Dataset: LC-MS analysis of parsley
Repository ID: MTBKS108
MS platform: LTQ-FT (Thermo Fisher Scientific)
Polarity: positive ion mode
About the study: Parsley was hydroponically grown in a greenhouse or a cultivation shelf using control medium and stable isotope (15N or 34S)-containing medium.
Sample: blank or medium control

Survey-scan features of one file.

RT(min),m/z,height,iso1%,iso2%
70.31,394.913,5.4e3,-,-
70.31,381.243,4.7e3,-,-
70.31,460.729,4.5e3,-,-
70.34,324.207,1.1e4,-,-
70.41,614.311,1.3e4,-,-
70.41,552.880,1.1e4,-,-
70.41,502.620,7.4e3,-,-
70.41,394.917,4.8e3,-,-
70.41,368.592,4.7e3,-,-
70.41,460.736,4.3e3,-,-
70.45,327.271,9.1e3,-,-
70.45,381.243,6.5e3,-,-
70.45,1382.146,6.1e3,-,-
70.48,691.096,1.1e4,-,-
70.48,789.818,6.5e3,-,-
70.48,1105.730,5.0e3,-,-
70.52,614.321,1.2e4,-,-
70.52,198.185,5.2e3,-,-
70.52,921.453,4.2e3,-,-
70.52,1348.920,4.1e3,-,-
70.59,552.870,8.5e3,-,-
70.71,552.891,9.6e3,-,-
70.74,341.250,1.2e4,-,-
70.74,614.299,1.0e4,-,-
70.74,1105.718,4.6e3,-,-
70.85,327.271,9.7e3,30,-
70.85,395.222,4.0e3,-,-
70.89,359.261,5.8e3,-,-
70.92,552.863,8.8e3,-,-
70.96,614.273,8.2e3,-,-
71.00,614.288,1.1e4,-,-
71.00,691.068,9.5e3,-,-
71.00,355.230,5.1e3,-,-
71.00,502.599,4.9e3,-,-
71.00,325.255,4.6e3,-,-
71.07,552.884,1.1e4,-,-
71.11,343.266,9.2e3,-,-
71.15,357.245,4.1e3,-,-
71.18,341.250,1.3e4,-,-
71.22,614.325,1.2e4,-,-
71.22,355.230,4.0e3,-,-
71.26,614.318,1.4e4,-,-
71.26,552.891,1.3e4,-,-
71.26,502.628,8.2e3,-,-
71.26,789.832,6.6e3,-,-
71.26,394.924,5.5e3,-,-
71.26,368.596,5.0e3,-,-
71.26,921.466,4.3e3,-,-
71.29,324.207,1.3e4,-,-
71.33,614.292,1.0e4,-,-
71.33,502.604,6.6e3,-,-
71.36,327.271,1.2e4,-,-
71.40,614.301,1.4e4,-,-
71.40,552.876,1.3e4,-,-
71.40,394.914,4.9e3,-,-
71.44,691.090,1.1e4,-,-
71.47,512.272,5.1e3,-,-
71.51,343.266,7.8e3,-,-
71.51,502.613,7.5e3,-,-
71.51,502.608,5.4e3,-,-
71.55,381.243,7.4e3,25,-
71.58,198.185,5.5e3,-,-
71.58,1382.141,5.3e3,-,-
71.62,552.868,1.2e4,-,-
71.62,691.079,1.1e4,-,-
71.62,271.188,5.0e3,-,-
71.66,502.618,8.2e3,-,-
71.66,394.918,5.5e3,-,-
71.66,1105.742,5.3e3,-,-
71.66,425.295,4.3e3,-,-
71.69,663.453,5.5e3,-,-
71.73,324.207,1.1e4,22,-
71.73,552.892,1.1e4,-,-
71.87,614.337,1.5e4,-,-
71.87,552.905,1.2e4,-,-
71.87,691.128,1.2e4,-,-
71.87,502.641,8.2e3,-,-
71.87,359.261,4.7e3,-,-
71.87,680.480,4.6e3,62,-
71.91,324.207,1.2e4,-,-
71.91,789.860,5.2e3,-,-
71.91,368.607,4.4e3,-,-
71.91,460.753,4.2e3,-,-
72.09,198.185,4.7e3,-,-
72.09,552.919,4.4e3,-,-
72.12,267.122,8.8e3,-,-
72.12,368.600,5.3e3,-,-
72.16,343.266,7.8e3,-,-
72.20,404.200,1.1e4,20,-
72.20,389.187,6.5e3,-,-
72.20,460.746,6.4e3,-,-
72.20,394.927,6.0e3,-,-
72.20,1348.918,5.4e3,-,-
72.23,355.230,4.2e3,-,-
72.26,502.626,1.3e4,-,-
72.26,271.188,1.2e4,-,-
72.26,426.139,8.9e3,-,-
72.26,425.300,7.5e3,-,-
72.26,813.318,7.1e3,-,-
72.26,433.241,4.8e3,-,-
72.26,385.164,4.4e3,-,-
72.29,327.271,1.1e4,-,-
72.29,324.207,1.1e4,-,-
72.29,285.133,1.1e4,-,-
72.29,795.305,5.6e3,-,-
72.29,471.132,4.7e3,-,-
72.32,394.916,8.5e3,-,-
72.32,198.185,6.9e3,-,-
72.32,368.588,6.7e3,-,-
72.32,792.824,5.2e3,-,-
72.32,457.233,4.8e3,-,-
72.32,745.539,4.7e3,-,-
72.35,789.843,1.3e4,-,-
72.35,425.307,7.5e3,-,-
72.35,368.600,6.5e3,-,-
72.35,599.239,6.1e3,115,-
72.38,652.405,9.5e3,40,-
72.38,921.442,7.9e3,-,-
72.38,425.287,6.3e3,-,-
72.38,369.169,5.9e3,-,-
72.38,791.327,5.7e3,-,-
72.38,857.306,5.3e3,-,-
72.38,858.310,4.9e3,-,-
72.38,250.209,4.7e3,-,-
72.42,502.630,1.7e4,-,-
72.42,826.265,1.6e4,60,-
72.42,1105.747,1.1e4,-,-
72.42,425.300,1.1e4,-,-
72.42,512.272,1.0e4,-,-
72.42,368.594,9.8e3,-,-
72.42,404.192,5.5e3,-,-
72.42,1118.869,5.0e3,-,-
72.42,450.224,4.3e3,-,-
72.42,227.983,4.0e3,-,-
72.45,394.921,1.2e4,-,-
72.45,1382.161,1.2e4,-,-
72.45,460.740,9.4e3,-,-
72.45,387.167,6.2e3,-,-
72.45,552.906,6.2e3,-,-
72.45,457.233,4.9e3,-,-
72.45,691.075,4.0e3,-,-
72.49,285.133,1.5e4,-,-
72.49,1105.722,1.0e4,-,-
72.49,1382.130,1.0e4,-,-
72.49,652.406,8.7e3,43,-
72.49,343.266,8.4e3,-,-
72.49,425.293,8.2e3,-,-
72.49,790.408,4.3e3,63,-
72.49,795.303,4.3e3,-,-
72.49,607.226,4.0e3,-,-
72.52,502.616,1.5e4,-,-
72.52,789.816,1.2e4,62,-
72.52,863.249,9.2e3,-,-
72.52,406.214,7.9e3,-,-
72.52,874.296,5.7e3,-,-
72.52,471.249,4.2e3,-,-
72.52,767.415,4.0e3,-,-
72.56,410.165,1.6e4,-,-
72.56,502.623,1.4e4,-,-
72.56,614.334,6.7e3,-,-
72.56,385.164,5.3e3,-,-
72.59,324.207,1.1e4,-,-
72.62,552.897,1.6e4,-,-
72.62,249.205,1.4e4,-,-
72.62,394.928,9.1e3,-,-
72.62,921.470,6.8e3,-,-
72.68,341.250,1.0e4,-,-
72.71,460.732,6.6e3,-,-
72.71,325.255,4.4e3,-,-
72.74,324.207,1.1e4,-,-
72.74,512.273,7.3e3,-,-
72.78,789.779,1.3e4,-,-
72.81,460.722,9.1e3,-,-
72.81,381.243,4.6e3,-,-
72.84,368.576,1.6e4,-,-
72.84,520.339,1.3e4,-,-
72.94,519.337,1.2e4,-,-
73.01,921.337,9.5e3,-,-
73.07,253.077,1.5e4,-,-
73.14,253.094,1.5e4,-,-
73.26,253.098,1.4e4,-,-
73.26,253.074,1.1e4,-,-
73.46,327.271,1.2e4,-,-
73.55,394.922,1.5e4,-,-
73.55,1105.750,1.2e4,-,-
73.55,368.596,1.1e4,-,-
73.55,460.744,1.0e4,-,-
73.55,750.988,6.1e3,-,-
73.59,381.242,6.9e3,-,-
73.59,1121.946,4.8e3,-,-
73.62,249.206,5.3e3,-,-
73.62,915.530,4.7e3,-,-
73.70,789.856,9.8e3,-,-
73.70,394.937,7.4e3,-,-
73.70,502.652,5.4e3,-,-
73.73,611.605,4.5e3,-,-
73.76,324.207,1.0e4,-,-
73.76,345.281,4.0e3,-,-
73.80,789.837,9.8e3,-,-
73.80,343.266,9.3e3,-,-
